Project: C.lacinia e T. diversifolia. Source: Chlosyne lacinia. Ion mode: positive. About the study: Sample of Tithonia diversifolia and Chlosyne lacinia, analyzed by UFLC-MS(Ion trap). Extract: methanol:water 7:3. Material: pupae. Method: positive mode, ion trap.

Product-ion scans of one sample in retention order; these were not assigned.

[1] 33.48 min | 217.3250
mz: [149.022, 199.273]
int: [62, 100]

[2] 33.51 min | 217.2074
mz: [104.086, 166.148, 173.987, 175.197, 192.148]
int: [24, 53, 5, 35, 100]

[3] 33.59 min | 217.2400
mz: [107.240]
int: [100]

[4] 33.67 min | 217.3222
mz: [174.179, 198.211]
int: [45, 100]

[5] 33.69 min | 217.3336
mz: [81.137, 177.136, 195.086]
int: [100, 4, 75]

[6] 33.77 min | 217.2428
mz: [81.055, 132.176, 174.983]
int: [63, 27, 100]

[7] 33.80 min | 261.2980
mz: [95.115, 156.148, 173.117, 201.242, 215.098, 225.210, 234.054, 240.115, 243.136]
int: [13, 100, 26, 33, 34, 20, 46, 4, 53]

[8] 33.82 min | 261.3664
mz: [165.206, 201.230, 215.211, 217.240, 218.179, 233.179, 243.165]
int: [30, 37, 20, 3, 21, 69, 100]

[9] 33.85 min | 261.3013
mz: [163.117, 187.117, 197.023, 199.085, 201.054, 215.192, 225.054, 243.212]
int: [6, 18, 13, 8, 11, 10, 12, 100]

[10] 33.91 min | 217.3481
mz: [81.211, 88.211, 157.142, 176.933, 177.137]
int: [36, 66, 16, 100, 5]

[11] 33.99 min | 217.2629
mz: [149.023, 160.179, 171.117, 175.023, 176.959]
int: [29, 23, 36, 100, 13]

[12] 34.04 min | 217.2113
mz: [81.265, 149.146, 175.065, 188.992]
int: [7, 7, 100, 7]
